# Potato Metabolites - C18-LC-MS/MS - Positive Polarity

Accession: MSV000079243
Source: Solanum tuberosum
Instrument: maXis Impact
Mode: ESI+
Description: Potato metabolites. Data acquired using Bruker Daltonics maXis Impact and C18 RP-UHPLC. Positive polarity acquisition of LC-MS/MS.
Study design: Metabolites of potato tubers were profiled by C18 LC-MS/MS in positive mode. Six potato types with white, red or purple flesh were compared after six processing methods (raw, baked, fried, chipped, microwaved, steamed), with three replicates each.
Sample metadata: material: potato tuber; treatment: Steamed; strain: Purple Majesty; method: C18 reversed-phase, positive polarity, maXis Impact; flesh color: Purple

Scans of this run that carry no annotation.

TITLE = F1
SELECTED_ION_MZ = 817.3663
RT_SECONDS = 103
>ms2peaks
[144.0798, 21]
[146.0600, 21]
[170.0630, 21]
[188.0704, 552]
[189.0715, 68]
[205.0965, 1000]
[206.0998, 176]
[207.1018, 37]
[409.1884, 42]

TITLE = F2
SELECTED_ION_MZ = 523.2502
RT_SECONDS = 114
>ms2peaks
[141.0647, 113]
[145.0289, 80]
[146.1709, 73]
[159.0541, 78]
[163.0365, 82]
[164.0478, 73]
[166.0517, 205]
[168.0086, 63]
[168.0576, 134]
[184.0653, 67]
[188.0740, 128]
[198.1138, 71]
[206.0960, 67]
[215.1361, 84]
[229.0556, 63]
[245.9461, 67]
[247.0419, 69]
[249.1025, 107]
[251.1398, 132]
[252.1372, 84]
[259.0269, 61]
[261.1440, 61]
[265.1167, 80]
[273.1205, 1000]
[274.1260, 99]
[275.1209, 63]
[285.2080, 65]
[298.9629, 65]
[303.0577, 67]
[317.0007, 59]
[327.1027, 67]
[340.0997, 88]
[358.1280, 65]
[371.1006, 78]
[409.8326, 105]
[480.1899, 76]

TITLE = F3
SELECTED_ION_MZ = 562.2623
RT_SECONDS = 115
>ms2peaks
[111.0411, 54]
[115.0855, 28]
[148.0545, 35]
[158.9939, 33]
[163.0391, 123]
[172.0924, 26]
[173.0222, 26]
[180.0877, 1000]
[181.0538, 34]
[181.0856, 30]
[182.0987, 34]
[188.0704, 31]
[192.0652, 30]
[234.0753, 31]
[234.1151, 91]
[239.0324, 38]
[251.1399, 258]
[252.1374, 50]
[253.0028, 32]
[262.1515, 28]
[266.1359, 28]
[271.0761, 31]
[284.9429, 28]
[292.0281, 27]
[305.0687, 32]
[307.0968, 28]
[312.1284, 133]
[313.1348, 47]
[329.1125, 35]
[343.1943, 28]
[349.0389, 26]
[380.0481, 28]
[391.0498, 27]
[418.1301, 28]
[477.1015, 26]
[543.9517, 28]

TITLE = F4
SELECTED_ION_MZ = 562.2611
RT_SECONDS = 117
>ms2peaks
[163.0394, 70]
[180.0879, 1000]
[181.0897, 75]
[182.0893, 26]
[234.1113, 82]
[251.1397, 158]
[252.1432, 49]
[312.1287, 178]
[313.1237, 23]

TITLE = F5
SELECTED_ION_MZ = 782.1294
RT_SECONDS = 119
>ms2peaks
[97.0268, 27]
[112.0533, 45]
[115.0535, 28]
[127.0391, 27]
[132.0939, 24]
[142.0156, 29]
[142.0891, 31]
[143.0698, 25]
[144.0804, 1000]
[144.1163, 37]
[145.0811, 127]
[145.9523, 32]
[146.0837, 34]
[155.0572, 31]
[161.1090, 262]
[161.1397, 29]
[162.1076, 62]
[163.0401, 40]
[191.0662, 31]
[251.1356, 67]
[252.1455, 42]
[274.1489, 25]
[291.1487, 32]
[308.0974, 25]
[394.1424, 29]
[478.9925, 31]
[502.0577, 28]
[504.1538, 32]
[539.9969, 33]
[554.5341, 34]
[557.0278, 29]
[622.0256, 290]
[623.0356, 29]
[623.1738, 28]
[624.0924, 25]
[648.3249, 26]

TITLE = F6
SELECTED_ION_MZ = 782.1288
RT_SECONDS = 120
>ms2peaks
[91.0501, 47]
[95.0296, 34]
[95.1072, 41]
[112.0511, 29]
[117.0691, 30]
[127.0368, 27]
[132.9889, 29]
[142.0464, 28]
[143.0744, 39]
[144.0797, 1000]
[145.0859, 37]
[148.0447, 29]
[151.0403, 30]
[156.0442, 56]
[161.1068, 230]
[162.1098, 29]
[165.0552, 28]
[173.0457, 33]
[179.0486, 70]
[229.1217, 31]
[233.0576, 32]
[251.1411, 51]
[251.1654, 37]
[273.0569, 37]
[308.0903, 76]
[321.0320, 34]
[364.0483, 29]
[413.1116, 40]
[441.0371, 29]
[452.1510, 37]
[489.0887, 27]
[548.8922, 30]
[622.0290, 216]
[623.0355, 107]
[690.0233, 31]
[700.1195, 30]

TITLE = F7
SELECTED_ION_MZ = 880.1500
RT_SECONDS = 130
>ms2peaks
[136.0605, 1000]
[137.0601, 158]
[155.1165, 89]
[156.0689, 81]
[163.0331, 73]
[178.0509, 75]
[203.0387, 94]
[226.0799, 79]
[227.0626, 114]
[235.1135, 79]
[237.1147, 73]
[250.0926, 189]
[254.9895, 79]
[268.1034, 229]
[269.1139, 81]
[270.1143, 81]
[273.1248, 100]
[274.1421, 77]
[307.0309, 119]
[348.0586, 156]
[373.0909, 85]
[405.0102, 79]
[405.0843, 85]
[433.0436, 77]
[501.0420, 79]
[516.0356, 79]
[529.1168, 85]
[575.1361, 81]
[577.1119, 98]
[615.0474, 83]
[629.0862, 102]
[642.0920, 79]
[647.1200, 77]
[768.1490, 77]
[789.9702, 73]
[880.1611, 200]

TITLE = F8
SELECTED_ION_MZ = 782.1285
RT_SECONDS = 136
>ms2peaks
[90.0454, 26]
[115.0504, 26]
[133.0623, 24]
[143.0696, 27]
[143.8126, 26]
[144.0803, 1000]
[145.0828, 144]
[147.0810, 21]
[147.1068, 22]
[161.1073, 221]
[162.1086, 48]
[226.0202, 31]
[323.1052, 21]
[330.0725, 21]
[357.0535, 27]
[432.9776, 20]
[575.0172, 22]
[622.0256, 303]
[623.0268, 56]
[630.2318, 23]
[705.9979, 22]

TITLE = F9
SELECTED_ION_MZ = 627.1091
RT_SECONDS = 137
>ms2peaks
[115.0812, 110]
[133.0648, 131]
[146.0569, 131]
[161.0553, 246]
[165.0629, 115]
[174.0523, 149]
[175.9928, 108]
[196.0788, 118]
[200.9787, 103]
[206.9847, 103]
[207.0754, 161]
[214.0264, 149]
[214.1078, 103]
[227.9344, 110]
[271.9966, 118]
[275.0252, 128]
[305.0539, 472]
[306.0548, 141]
[312.9520, 105]
[319.1004, 115]
[325.0058, 120]
[331.0847, 108]
[331.9526, 123]
[337.0557, 115]
[349.9558, 113]
[381.2000, 115]
[385.0793, 218]
[409.0238, 128]
[417.9854, 108]
[542.0030, 208]
[560.0323, 123]
[565.7714, 118]
[622.0438, 197]
[623.0238, 126]
[624.0341, 1000]
[625.0348, 549]

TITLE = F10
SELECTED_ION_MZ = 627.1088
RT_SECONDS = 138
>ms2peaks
[81.0366, 95]
[82.0381, 165]
[112.0574, 133]
[113.0362, 106]
[127.0482, 118]
[147.0496, 108]
[156.1286, 97]
[160.0058, 110]
[161.0612, 104]
[167.0323, 116]
[177.0256, 89]
[187.0202, 104]
[207.0741, 112]
[245.0599, 95]
[245.9460, 120]
[268.0106, 99]
[268.9848, 108]
[273.0568, 99]
[289.9431, 93]
[290.9202, 110]
[305.0518, 254]
[309.3200, 91]
[319.0953, 95]
[351.9647, 112]
[371.1157, 104]
[414.9719, 93]
[416.1196, 97]
[449.9127, 112]
[459.9807, 93]
[465.0522, 106]
[542.0172, 97]
[560.0187, 125]
[623.0283, 199]
[624.0317, 1000]
[624.1168, 125]
[625.0358, 395]

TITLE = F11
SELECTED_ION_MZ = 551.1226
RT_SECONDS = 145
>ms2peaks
[117.0343, 70]
[135.0428, 67]
[142.0889, 34]
[145.0283, 103]
[146.0362, 40]
[152.9833, 42]
[163.0384, 1000]
[164.0402, 130]
[165.0433, 46]
[189.0075, 40]
[191.0028, 39]
[213.0074, 48]
[218.9978, 74]
[220.0043, 41]
[237.0041, 50]
[255.0178, 101]
[260.2038, 36]
[273.0731, 47]
[287.0224, 40]
[289.0013, 34]
[305.0366, 93]
[315.0189, 98]
[323.0432, 71]
[331.0518, 38]
[333.0270, 49]
[357.0332, 48]
[365.0418, 38]
[381.0335, 47]
[393.0510, 122]
[395.0593, 34]
[405.4483, 34]
[411.0578, 157]
[412.0618, 70]
[429.0714, 160]
[430.0676, 43]
[507.0753, 37]

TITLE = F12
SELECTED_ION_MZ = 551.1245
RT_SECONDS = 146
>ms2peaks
[84.9607, 57]
[89.0367, 65]
[117.0324, 86]
[123.0094, 45]
[124.9955, 55]
[135.0426, 86]
[145.0271, 84]
[147.0475, 46]
[150.0961, 50]
[152.9884, 84]
[156.9794, 48]
[163.0386, 1000]
[164.0413, 138]
[194.0742, 57]
[218.9961, 83]
[237.0072, 101]
[249.0252, 67]
[255.0148, 50]
[273.0218, 47]
[323.0393, 48]
[325.0451, 59]
[341.0511, 65]
[365.0425, 48]
[367.0403, 48]
[375.0359, 76]
[393.0485, 304]
[394.0479, 72]
[405.0763, 59]
[411.0598, 280]
[429.0707, 285]
[430.0676, 91]
[447.0817, 70]
[479.1256, 55]
[505.0869, 54]
[507.0909, 80]
[531.0823, 48]

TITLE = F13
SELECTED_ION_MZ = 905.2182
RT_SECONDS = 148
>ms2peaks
[135.0444, 42]
[163.0388, 1000]
[164.0415, 191]
[165.0463, 37]
[181.0402, 28]
[306.0833, 33]
[308.0693, 30]
[308.1845, 41]
[331.0049, 33]
[333.0318, 30]
[375.0367, 27]
[375.7263, 29]
[383.0711, 43]
[393.0476, 35]
[411.0497, 34]
[412.0682, 28]
[429.0563, 37]
[472.8110, 46]
[535.0562, 40]
[551.1136, 108]
[551.6216, 64]
[567.1053, 52]
[568.0938, 32]
[573.0746, 27]
[585.1069, 62]
[604.1268, 33]
[729.1292, 42]
[730.2081, 29]
[747.1458, 462]
[747.2690, 30]
[748.1418, 171]
[749.1454, 55]
[751.9890, 29]
[765.1593, 38]
[766.1363, 34]
[770.2499, 31]

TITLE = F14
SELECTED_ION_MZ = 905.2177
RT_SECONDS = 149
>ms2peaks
[145.0296, 34]
[157.0441, 28]
[163.0390, 1000]
[164.0427, 115]
[165.0458, 44]
[175.1154, 31]
[312.0957, 26]
[347.0502, 26]
[352.0464, 30]
[374.6978, 26]
[379.0055, 47]
[391.2340, 32]
[393.0388, 58]
[411.0285, 50]
[429.0762, 50]
[447.0857, 26]
[489.0486, 31]
[499.6941, 32]
[505.7616, 37]
[507.0950, 33]
[551.1215, 78]
[551.6227, 29]
[552.1281, 27]
[552.6386, 26]
[553.1061, 26]
[556.0844, 32]
[568.0954, 33]
[585.0987, 36]
[603.1196, 42]
[729.4183, 27]
[731.1162, 31]
[747.1438, 317]
[747.3149, 39]
[748.1429, 186]
[749.1522, 88]
[765.1561, 59]

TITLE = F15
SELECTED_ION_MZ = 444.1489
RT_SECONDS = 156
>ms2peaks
[99.0447, 23]
[116.0703, 177]
[165.0179, 107]
[167.0341, 1000]
[168.0366, 65]
[168.0936, 23]
[170.0305, 35]
[197.1075, 20]

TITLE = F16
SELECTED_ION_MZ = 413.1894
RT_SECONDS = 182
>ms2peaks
[97.0287, 51]
[98.9734, 39]
[110.0743, 69]
[117.0326, 54]
[127.0389, 62]
[130.1040, 63]
[135.0394, 67]
[145.0296, 47]
[149.0163, 48]
[152.0564, 153]
[154.0016, 40]
[155.0992, 62]
[161.0260, 45]
[163.0374, 1000]
[164.0447, 114]
[170.0584, 38]
[176.0718, 42]
[182.9500, 53]
[185.1349, 40]
[189.1278, 54]
[191.1210, 38]
[197.0906, 38]
[221.1195, 51]
[228.1084, 38]
[244.1189, 78]
[244.9148, 39]
[251.0801, 52]
[251.1473, 50]
[257.9858, 42]
[289.9959, 43]
[305.9476, 40]
[325.0952, 60]
[329.0435, 42]
[329.1613, 68]
[335.1671, 40]
[381.2462, 63]

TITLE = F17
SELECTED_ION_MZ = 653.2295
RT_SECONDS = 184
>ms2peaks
[123.9993, 48]
[145.0216, 37]
[152.0503, 37]
[167.0362, 61]
[216.0410, 53]
[227.9073, 35]
[238.0834, 110]
[239.0782, 51]
[239.1028, 35]
[247.1110, 40]
[269.7418, 37]
[290.1148, 126]
[291.1110, 38]
[298.0900, 48]
[308.1186, 42]
[308.1461, 59]
[336.0232, 35]
[352.1336, 57]
[352.9163, 44]
[353.1439, 1000]
[354.0714, 43]
[354.1472, 146]
[415.9815, 36]
[418.0727, 49]
[474.1559, 41]
[475.0813, 48]
[491.1763, 527]
[492.1705, 227]
[493.1770, 126]
[494.0168, 48]
[515.2111, 40]
[539.9919, 51]
[558.0319, 48]
[622.0246, 279]
[623.0234, 63]
[653.2223, 194]

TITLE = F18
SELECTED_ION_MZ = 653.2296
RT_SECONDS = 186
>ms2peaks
[111.0451, 55]
[116.0680, 64]
[129.1012, 56]
[130.0428, 52]
[152.0487, 54]
[168.0643, 75]
[175.1143, 70]
[193.0556, 70]
[201.0967, 54]
[205.0524, 48]
[238.0845, 99]
[287.0711, 56]
[290.1123, 71]
[291.1181, 63]
[308.1184, 52]
[325.1490, 45]
[336.1176, 64]
[336.1945, 48]
[352.1357, 74]
[352.1920, 47]
[353.1442, 946]
[354.1446, 363]
[355.1528, 86]
[418.0361, 45]
[441.2498, 46]
[491.1758, 1000]
[492.1769, 263]
[493.1945, 47]
[494.1008, 63]
[540.0040, 76]
[540.0950, 48]
[588.1600, 46]
[622.0290, 283]
[623.0309, 100]
[626.5132, 46]
[653.2274, 235]

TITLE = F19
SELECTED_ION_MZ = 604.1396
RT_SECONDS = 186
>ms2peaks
[97.0270, 97]
[97.0542, 190]
[101.0574, 95]
[110.0354, 108]
[135.0314, 180]
[149.0625, 82]
[150.1447, 99]
[151.0353, 78]
[152.0563, 1000]
[153.0507, 123]
[156.1012, 74]
[167.0241, 70]
[167.9389, 72]
[201.1308, 114]
[204.0543, 74]
[210.0193, 112]
[227.1005, 85]
[241.0808, 87]
[251.0738, 72]
[269.0565, 72]
[286.0580, 125]
[294.2064, 85]
[302.0372, 97]
[320.0991, 108]
[326.1717, 112]
[337.1102, 108]
[344.0430, 85]
[372.9795, 74]
[397.9724, 78]
[410.0456, 123]
[428.0600, 78]
[441.3167, 102]
[503.1537, 78]
[504.3230, 91]
[568.0862, 74]
[585.1019, 74]

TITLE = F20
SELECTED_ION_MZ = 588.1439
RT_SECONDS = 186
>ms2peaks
[97.0259, 103]
[119.0313, 83]
[126.0001, 56]
[136.0606, 1000]
[137.0644, 98]
[184.0409, 64]
[221.0852, 63]
[226.1158, 66]
[236.9953, 66]
[246.9541, 85]
[248.9893, 73]
[262.0449, 69]
[264.0992, 73]
[277.0501, 56]
[296.1296, 61]
[301.1566, 56]
[350.0237, 63]
[364.1315, 58]
[364.9249, 96]
[368.0805, 76]
[373.9748, 68]
[382.0526, 59]
[411.0770, 80]
[414.9618, 68]
[421.2213, 63]
[428.0743, 83]
[433.9987, 83]
[438.2103, 105]
[440.1270, 64]
[476.1416, 74]
[476.9663, 74]
[477.1227, 58]
[480.0065, 58]
[489.8669, 74]
[558.0146, 225]
[586.0439, 146]

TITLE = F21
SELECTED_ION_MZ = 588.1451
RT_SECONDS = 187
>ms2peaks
[84.0868, 63]
[87.0406, 59]
[97.0271, 90]
[129.0554, 51]
[129.1057, 49]
[136.0606, 1000]
[137.0748, 89]
[165.0627, 54]
[180.0836, 47]
[182.0180, 54]
[187.9647, 49]
[191.9878, 51]
[203.0103, 58]
[229.1516, 110]
[231.0669, 57]
[246.0550, 54]
[281.0291, 54]
[290.0095, 52]
[294.1177, 54]
[296.1672, 51]
[313.1488, 56]
[319.1179, 59]
[341.2040, 64]
[350.0302, 48]
[365.0254, 51]
[373.0793, 54]
[373.9708, 53]
[382.0969, 85]
[410.0411, 84]
[411.0598, 69]
[455.9813, 47]
[457.1151, 54]
[475.9506, 54]
[476.2803, 56]
[558.0114, 222]
[558.1728, 56]

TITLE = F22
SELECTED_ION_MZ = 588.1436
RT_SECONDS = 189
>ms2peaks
[97.0289, 103]
[97.0463, 73]
[111.0454, 49]
[119.0312, 67]
[136.0610, 1000]
[137.0618, 99]
[137.8174, 33]
[139.1112, 41]
[148.0389, 35]
[163.0381, 55]
[185.0565, 36]
[215.0298, 61]
[229.1599, 34]
[230.1279, 52]
[250.0878, 55]
[261.1508, 37]
[284.1678, 34]
[304.0551, 36]
[307.9611, 44]
[309.1428, 38]
[313.1821, 36]
[316.1307, 33]
[318.0568, 40]
[330.0737, 36]
[335.0216, 40]
[358.1726, 41]
[361.8169, 36]
[381.1376, 36]
[382.0556, 73]
[410.0508, 116]
[413.1153, 36]
[455.2350, 36]
[531.1172, 43]
[558.0120, 112]
[586.3182, 61]
[588.1456, 66]

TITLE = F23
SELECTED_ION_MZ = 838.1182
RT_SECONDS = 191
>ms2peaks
[144.0804, 197]
[145.0837, 29]
[217.0969, 368]
[218.1013, 51]
[622.0283, 1000]
[623.0286, 158]
[624.0274, 26]

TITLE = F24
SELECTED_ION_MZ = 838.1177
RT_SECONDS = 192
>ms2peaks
[144.0805, 170]
[145.0836, 24]
[217.0971, 322]
[218.0996, 41]
[622.0283, 1000]
[623.0299, 163]
[624.0347, 29]

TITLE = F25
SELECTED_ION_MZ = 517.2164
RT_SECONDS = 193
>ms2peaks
[111.0451, 30]
[128.0506, 25]
[132.0805, 42]
[143.0757, 69]
[144.0801, 1000]
[145.0827, 143]
[146.0872, 25]
[171.0882, 28]
[188.0700, 24]
[217.0974, 657]
[218.0997, 126]
[427.1591, 22]

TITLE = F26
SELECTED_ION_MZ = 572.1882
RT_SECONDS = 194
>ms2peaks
[101.1174, 69]
[107.0359, 52]
[112.0721, 48]
[116.0725, 78]
[128.1046, 49]
[132.0773, 43]
[136.0699, 51]
[143.0695, 44]
[143.1162, 53]
[144.0806, 1000]
[145.0431, 62]
[145.0879, 131]
[150.0570, 42]
[163.0416, 89]
[171.0946, 52]
[171.1180, 59]
[172.1026, 60]
[192.9782, 51]
[193.0500, 65]
[196.0936, 96]
[197.1716, 43]
[200.0844, 70]
[201.0180, 64]
[202.0596, 57]
[217.0971, 911]
[218.1039, 146]
[220.0811, 62]
[274.0927, 50]
[280.1199, 44]
[284.1376, 50]
[292.0784, 55]
[292.1670, 43]
[320.9427, 45]
[356.0459, 64]
[380.1096, 58]
[396.1933, 52]

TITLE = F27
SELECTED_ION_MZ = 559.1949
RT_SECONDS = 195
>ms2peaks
[116.0665, 44]
[130.0596, 61]
[136.0560, 46]
[137.0831, 44]
[144.0806, 873]
[145.0827, 156]
[149.0722, 70]
[151.0451, 45]
[171.0936, 42]
[172.1104, 56]
[173.1075, 75]
[175.9004, 50]
[187.1016, 50]
[189.0978, 46]
[189.1306, 52]
[193.0003, 47]
[200.0654, 57]
[217.0977, 1000]
[218.1005, 66]
[257.0542, 42]
[306.0868, 52]
[315.0287, 42]
[327.0557, 45]
[332.1214, 83]
[333.0929, 56]
[335.0180, 46]
[345.1749, 45]
[345.6737, 67]
[353.0247, 67]
[362.1189, 59]
[363.1267, 63]
[398.1369, 61]
[421.9970, 55]
[441.7429, 49]
[489.2247, 46]
[557.1869, 57]

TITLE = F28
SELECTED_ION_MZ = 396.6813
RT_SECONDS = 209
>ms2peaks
[84.0829, 56]
[91.0521, 59]
[97.0660, 103]
[112.0301, 56]
[112.0912, 60]
[113.0511, 93]
[115.9596, 61]
[119.0488, 167]
[125.0156, 86]
[128.9839, 66]
[129.1045, 120]
[130.0974, 86]
[134.0919, 58]
[137.0981, 80]
[140.1405, 71]
[145.0593, 109]
[147.0439, 1000]
[148.0459, 94]
[148.1150, 79]
[150.0923, 129]
[161.0766, 116]
[167.1188, 94]
[173.0511, 84]
[177.0983, 84]
[187.0724, 100]
[216.0266, 63]
[216.1275, 65]
[218.1165, 86]
[224.0726, 80]
[236.0445, 64]
[238.0282, 60]
[277.1629, 64]
[292.2048, 79]
[313.1547, 185]
[341.0208, 71]
[379.1779, 61]

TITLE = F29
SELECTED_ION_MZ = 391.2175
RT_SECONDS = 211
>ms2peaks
[85.0634, 68]
[87.0574, 78]
[96.0831, 77]
[109.0512, 69]
[110.0793, 94]
[114.0911, 230]
[118.0847, 95]
[126.9864, 98]
[129.1037, 66]
[130.0544, 87]
[130.1087, 75]
[136.0654, 117]
[144.0950, 66]
[149.0236, 261]
[150.0368, 84]
[155.0572, 77]
[159.1121, 1000]
[160.1156, 66]
[161.1195, 78]
[169.1368, 80]
[183.1500, 98]
[186.0562, 110]
[187.1076, 416]
[188.1189, 118]
[189.0105, 87]
[190.0596, 71]
[202.0881, 71]
[205.1167, 216]
[206.1177, 153]
[210.0253, 95]
[250.1329, 84]
[256.1294, 100]
[274.1360, 107]
[292.2068, 74]
[313.0734, 71]
[355.1951, 100]

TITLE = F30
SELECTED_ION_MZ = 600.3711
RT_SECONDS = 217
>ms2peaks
[84.0835, 148]
[129.0998, 90]
[130.0474, 62]
[136.0735, 65]
[147.0396, 58]
[164.0401, 66]
[167.1161, 71]
[168.1137, 67]
[169.1318, 462]
[170.1368, 62]
[175.1260, 65]
[179.0526, 105]
[181.0979, 85]
[181.1306, 78]
[186.1213, 177]
[197.1291, 257]
[198.1283, 105]
[212.1005, 54]
[217.1496, 100]
[218.1584, 59]
[238.1178, 61]
[242.1503, 89]
[243.1804, 62]
[256.1309, 55]
[269.1543, 71]
[287.1717, 207]
[314.2060, 438]
[315.2036, 126]
[340.1986, 76]
[355.1828, 53]
[397.2398, 66]
[439.2628, 75]
[455.2938, 55]
[465.2820, 61]
[501.2971, 89]
[600.3685, 1000]

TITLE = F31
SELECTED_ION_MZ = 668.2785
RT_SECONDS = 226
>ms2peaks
[85.0891, 24]
[110.0731, 26]
[123.0434, 78]
[127.0371, 21]
[157.0369, 26]
[165.0544, 54]
[167.0336, 152]
[181.0494, 27]
[193.0469, 25]
[195.0262, 23]
[209.0452, 104]
[210.0452, 32]
[222.1114, 483]
[223.1157, 72]
[239.1474, 20]
[266.1639, 44]
[293.1844, 783]
[294.1877, 155]
[295.1865, 30]
[310.2126, 39]
[317.0660, 1000]
[318.0688, 223]
[319.0695, 34]
[335.0778, 120]
[359.0722, 26]
[367.1627, 37]
[367.2704, 26]
[479.1194, 79]
[480.1201, 36]
[505.1886, 38]
[531.3156, 565]
[532.3205, 178]
[533.3243, 50]
[625.1736, 76]
[626.1819, 33]
[627.1856, 21]

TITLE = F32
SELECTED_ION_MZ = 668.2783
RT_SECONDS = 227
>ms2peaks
[105.0633, 205]
[116.0709, 176]
[147.0762, 132]
[149.0602, 128]
[156.1039, 157]
[167.0336, 385]
[175.1194, 295]
[177.0376, 138]
[183.1485, 121]
[184.1417, 119]
[186.1194, 155]
[197.0155, 163]
[209.0534, 138]
[216.0997, 226]
[222.1134, 360]
[223.1137, 151]
[285.1174, 140]
[293.1853, 987]
[294.1351, 115]
[294.1877, 339]
[296.0816, 130]
[307.0865, 128]
[317.0662, 1000]
[318.0723, 295]
[334.1746, 121]
[415.6931, 130]
[427.6530, 128]
[447.7246, 303]
[448.2175, 138]
[467.1930, 123]
[531.3134, 657]
[532.3177, 257]
[565.3110, 178]
[622.0343, 201]
[625.1727, 190]
[627.4399, 123]

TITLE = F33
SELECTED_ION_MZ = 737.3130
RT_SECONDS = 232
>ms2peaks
[84.0870, 65]
[100.0765, 47]
[101.0795, 62]
[113.0722, 61]
[145.0249, 48]
[147.0420, 294]
[167.0350, 89]
[177.0544, 798]
[178.0574, 85]
[222.1108, 55]
[248.1266, 108]
[249.1328, 46]
[264.1490, 55]
[265.1545, 1000]
[266.1022, 64]
[266.1588, 203]
[293.0989, 107]
[317.0671, 69]
[329.0620, 46]
[357.0601, 414]
[358.0633, 136]
[359.0684, 61]
[393.8938, 50]
[408.2323, 47]
[415.2403, 46]
[427.0612, 49]
[432.1095, 49]
[437.7864, 50]
[460.1117, 55]
[473.0927, 47]
[479.2755, 57]
[501.9509, 47]
[504.2745, 52]
[529.3048, 48]
[579.1661, 47]
[622.0314, 299]

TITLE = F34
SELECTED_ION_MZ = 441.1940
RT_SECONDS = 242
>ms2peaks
[81.0481, 33]
[110.0735, 55]
[112.1120, 48]
[113.1184, 33]
[116.0688, 34]
[117.0316, 46]
[120.0794, 32]
[122.0653, 33]
[129.1013, 73]
[129.1344, 72]
[135.0428, 59]
[136.0755, 76]
[141.0742, 31]
[145.0264, 154]
[147.0406, 46]
[162.0527, 164]
[163.0386, 1000]
[164.0419, 76]
[172.0463, 32]
[208.0614, 36]
[219.0032, 52]
[220.0961, 344]
[221.0978, 62]
[222.1142, 37]
[226.1251, 34]
[237.0983, 33]
[240.0973, 36]
[250.0688, 53]
[255.0191, 54]
[274.1589, 31]
[288.2028, 40]
[291.1689, 114]
[292.1721, 50]
[294.0609, 237]
[295.0662, 59]
[365.2512, 132]

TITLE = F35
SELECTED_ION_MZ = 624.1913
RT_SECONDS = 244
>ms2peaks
[124.0389, 60]
[145.0277, 129]
[177.0545, 658]
[178.0576, 69]
[317.0662, 24]
[321.0963, 37]
[331.9516, 22]
[347.0741, 27]
[393.9682, 40]
[413.9740, 21]
[415.9710, 22]
[455.9868, 34]
[475.9948, 40]
[477.9875, 63]
[540.0053, 154]
[541.0059, 26]
[558.0163, 61]
[622.0283, 1000]

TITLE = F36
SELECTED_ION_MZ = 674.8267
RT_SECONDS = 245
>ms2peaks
[91.0577, 145]
[119.0488, 183]
[129.1014, 218]
[136.0751, 1000]
[137.0805, 228]
[141.1009, 153]
[145.0912, 131]
[147.0460, 126]
[147.0777, 151]
[163.0367, 181]
[167.0342, 131]
[175.1179, 332]
[184.0704, 126]
[191.0817, 173]
[202.0809, 168]
[203.0654, 143]
[219.1292, 130]
[233.0911, 518]
[250.1237, 155]
[261.0864, 262]
[278.1120, 566]
[299.0921, 156]
[315.1722, 156]
[317.0603, 252]
[317.1105, 224]
[320.1177, 130]
[354.2159, 311]
[357.2022, 153]
[361.2086, 126]
[365.1422, 138]
[371.2379, 156]
[455.2629, 163]
[463.1542, 199]
[480.1756, 196]
[497.8030, 128]
[596.2944, 135]

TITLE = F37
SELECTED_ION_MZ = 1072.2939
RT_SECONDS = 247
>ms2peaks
[147.0434, 623]
[148.0463, 64]
[167.0337, 1000]
[168.0368, 119]
[169.0471, 95]
[185.0437, 70]
[209.0439, 78]
[211.0230, 51]
[213.0902, 48]
[214.0524, 78]
[231.1033, 46]
[232.0625, 48]
[257.0808, 54]
[258.0433, 243]
[259.0503, 42]
[275.0919, 77]
[277.0708, 52]
[284.0796, 56]
[293.1014, 636]
[294.1044, 104]
[295.0799, 52]
[311.0751, 42]
[317.0650, 262]
[318.0691, 36]
[329.0844, 142]
[335.0752, 241]
[336.0801, 41]
[414.1196, 67]
[420.0929, 111]
[459.1291, 264]
[460.1312, 84]
[479.1207, 94]
[497.1243, 36]
[892.2336, 37]
[1054.2878, 44]
[1072.2935, 37]

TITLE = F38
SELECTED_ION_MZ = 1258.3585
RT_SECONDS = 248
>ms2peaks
[147.0434, 443]
[148.0469, 50]
[167.0330, 586]
[168.0370, 70]
[169.0479, 60]
[179.0478, 227]
[189.0333, 113]
[209.0430, 52]
[233.0589, 88]
[245.0608, 54]
[275.0868, 73]
[277.0698, 48]
[289.0485, 68]
[290.0791, 62]
[293.1018, 527]
[294.1026, 90]
[295.0796, 55]
[308.0905, 1000]
[309.0914, 146]
[315.0524, 341]
[317.0641, 218]
[329.0846, 91]
[335.0757, 171]
[400.1162, 72]
[418.1255, 78]
[444.1050, 89]
[459.1278, 244]
[460.1295, 58]
[470.1434, 81]
[477.1082, 59]
[479.1179, 84]
[600.1855, 127]
[601.1902, 52]
[804.2098, 47]
[1240.3357, 51]
[1258.3569, 91]

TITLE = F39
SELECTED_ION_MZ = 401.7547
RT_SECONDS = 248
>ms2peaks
[86.0947, 42]
[87.0545, 42]
[104.0476, 34]
[107.0485, 30]
[114.0903, 111]
[119.0463, 34]
[127.0476, 34]
[129.1023, 69]
[132.1017, 260]
[136.0734, 70]
[138.0907, 36]
[141.1008, 59]
[143.1172, 35]
[145.0504, 52]
[155.1189, 32]
[159.1127, 1000]
[169.1355, 44]
[173.1275, 417]
[175.1195, 47]
[179.0580, 32]
[185.1649, 40]
[187.1075, 154]
[187.1394, 41]
[195.1149, 33]
[197.1226, 30]
[201.1228, 107]
[213.1567, 40]
[215.1323, 30]
[219.1333, 439]
[223.0639, 44]
[256.1274, 75]
[271.1745, 59]
[274.1364, 38]
[288.2015, 52]
[300.1826, 29]
[341.2127, 31]

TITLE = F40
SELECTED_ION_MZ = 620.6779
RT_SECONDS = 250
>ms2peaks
[125.9902, 57]
[147.0444, 88]
[162.0218, 104]
[167.0340, 56]
[179.0479, 193]
[227.9248, 43]
[229.9123, 47]
[233.0565, 75]
[245.0571, 43]
[274.9319, 43]
[289.9435, 80]
[290.9269, 94]
[308.0903, 74]
[309.0909, 45]
[317.0653, 1000]
[318.0678, 185]
[319.0707, 43]
[329.9540, 65]
[331.9538, 104]
[333.9492, 46]
[341.0628, 62]
[351.9583, 81]
[393.9698, 254]
[395.9662, 55]
[411.9769, 55]
[413.9734, 127]
[415.9723, 172]
[455.9882, 210]
[475.9930, 171]
[477.9870, 341]
[479.1151, 51]
[540.0046, 885]
[541.0085, 120]
[558.0142, 377]
[559.0165, 59]
[602.0187, 42]
